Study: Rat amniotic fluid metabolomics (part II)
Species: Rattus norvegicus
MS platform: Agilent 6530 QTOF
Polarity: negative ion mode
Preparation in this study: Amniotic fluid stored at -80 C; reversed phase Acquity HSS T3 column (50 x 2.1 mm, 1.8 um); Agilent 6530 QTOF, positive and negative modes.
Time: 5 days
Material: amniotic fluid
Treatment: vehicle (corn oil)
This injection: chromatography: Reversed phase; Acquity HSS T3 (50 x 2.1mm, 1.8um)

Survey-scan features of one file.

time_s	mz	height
1641	656.575	1.4e3
1641	440.887	1.2e3
1641	298.860	1.2e3
1641	190.904	1.0e3
1641	222.846	9.3e2
1642	285.878	1.5e3
1643	256.236	1.0e3
1644	271.838	9.2e2
1644	232.913	1.4e3
1645	159.949	1.0e3
1646	231.870	1.6e3
1646	219.836	9.7e2
1647	218.959	1.3e3
1648	983.994	1.1e3
1649	285.876	1.5e3
1649	269.838	1.2e3
1649	328.892	9.6e2
1649	182.899	9.5e2
1650	201.877	2.1e3
1651	304.913	2.0e3
1651	197.809	1.1e3
1652	692.621	3.2e3
1653	269.842	1.0e3
1653	682.591	4.0e3
1653	165.897	1.4e3
1653	440.888	1.1e3
1655	180.974	1.1e3
1655	339.200	1.1e3
1655	268.855	9.6e2
1655	300.899	9.5e2
1655	189.918	1.3e3
1655	218.959	1.2e3
1656	298.858	1.0e3
1657	225.798	9.3e2
1658	285.879	1.4e3
1658	508.873	1.1e3
1658	184.907	9.5e2
1659	189.915	9.8e2
1659	232.914	1.4e3
1660	222.843	1.1e3
1662	246.888	1.2e3
1662	195.810	9.6e2
1663	298.863	1.1e3
1664	159.946	1.2e3
1664	271.837	1.0e3
1665	227.201	1.2e3
1665	207.921	1.0e3
1665	165.895	2.1e3
1665	203.971	9.6e2
1666	850.664	1.3e3
1666	201.883	2.5e3
1666	927.678	2.2e3
1666	945.639	9.9e2
1667	989.648	1.4e3
1667	203.885	1.6e3
1667	195.849	1.2e3
1667	192.928	1.1e3
1667	169.835	1.1e3
1668	132.870	2.3e3
1668	195.812	1.6e3
1668	246.885	1.1e3
1668	173.927	3.4e3
1668	209.834	1.4e3
1668	352.918	1.0e3
1668	167.837	9.2e2
1669	197.808	2.0e3
1669	233.862	9.1e2
1669	849.663	2.1e3
1669	115.953	1.3e3
1670	300.901	1.1e3
1670	278.899	9.4e2
1670	130.878	1.2e3
1671	269.840	1.2e3
1672	207.922	1.2e3
1672	682.595	1.1e3
1672	189.917	1.2e3
1673	778.567	2.8e3
1673	138.895	1.3e3
1673	219.836	1.1e3
1673	102.952	2.8e3
1673	190.903	9.6e2
1674	182.900	9.9e2
1674	232.910	1.1e3
1675	260.900	1.7e3
1675	256.236	1.1e3
1675	346.900	1.0e3
1675	285.877	1.5e3
1677	260.898	1.2e3
1677	219.839	1.1e3
1678	754.565	9.6e2
1678	251.840	9.4e2
1679	222.840	9.6e2
1680	259.870	1.5e3
1680	218.958	1.4e3
1680	246.886	1.1e3
1680	268.854	1.1e3
1680	197.809	1.0e3
1681	159.947	9.5e2
1684	199.851	1.9e3
1684	796.578	9.2e2
1685	195.811	9.1e2
1685	284.878	4.4e3
1685	287.836	1.4e3
1685	246.890	9.3e2
1686	417.241	1.9e3
1686	260.901	1.5e3
1686	231.870	1.5e3
1686	137.894	1.2e3
1687	219.834	9.8e2
1687	482.872	9.4e2
1688	248.964	1.4e3
1689	781.584	1.1e3
1690	248.966	1.3e3
1690	189.914	9.1e2
1690	780.583	1.5e3
1690	172.870	1.1e3
1691	218.959	1.3e3
1691	766.568	1.1e3
1691	222.842	9.5e2
1691	766.561	9.6e2
1692	190.902	1.0e3
1692	246.889	1.1e3
1694	287.838	1.4e3
1694	285.878	1.4e3
1694	246.887	1.2e3
1694	225.798	1.0e3
1695	259.872	1.4e3
1695	482.875	1.0e3
1696	155.866	1.4e3
1696	271.836	1.1e3
1696	298.866	9.1e2
1696	189.918	1.0e3
1698	174.879	9.1e2
1698	219.837	1.0e3
1700	232.913	1.4e3
1700	298.858	1.1e3
1700	440.888	1.3e3
1700	138.895	1.1e3
1700	174.876	9.2e2
1701	102.938	4.5e3
1701	115.953	9.5e2
1702	287.836	1.4e3
1703	149.917	1.2e3
1703	190.905	9.8e2
1705	284.880	4.0e3
1705	201.884	2.6e3
1707	248.964	1.7e3
1707	256.235	9.9e2
1707	245.894	9.2e2
1709	195.811	1.1e3
1709	269.840	9.9e2
1710	268.863	9.4e2
1711	102.940	3.8e3
1711	166.922	1.3e3
1713	218.959	1.6e3
1713	346.900	9.7e2
1714	155.867	1.2e3
1714	260.900	1.4e3
1715	245.893	1.0e3
1716	508.874	9.7e2
1717	956.975	1.3e3
1717	298.862	9.7e2
1717	197.808	9.3e2
1718	159.946	9.8e2
1718	102.933	3.8e3
1719	391.287	9.1e2
1720	222.841	1.1e3
1720	189.917	1.0e3
1720	346.901	1.0e3
1722	278.906	9.3e2
1722	174.873	9.7e2
1723	172.870	9.6e2
1723	256.236	9.1e2
1724	378.917	1.4e3
1725	184.907	9.3e2
1727	260.900	1.3e3
1727	190.905	9.8e2
1727	138.896	1.1e3
1729	259.871	1.4e3
1729	260.902	1.2e3
1730	298.860	1.0e3
1731	102.939	3.9e3
1732	231.870	1.6e3
1732	372.900	1.3e3
1732	246.888	9.4e2
1733	222.843	9.1e2
1733	285.880	1.2e3
1735	192.927	1.1e3
1736	102.939	3.8e3
1739	102.933	3.4e3
1739	102.953	2.6e3
1739	260.902	1.2e3
1740	207.923	9.4e2
1740	172.870	9.3e2
1740	138.895	1.3e3
1741	201.883	2.3e3
1741	391.287	9.1e2
1742	222.844	1.1e3
1742	285.877	1.3e3
1742	300.901	1.1e3
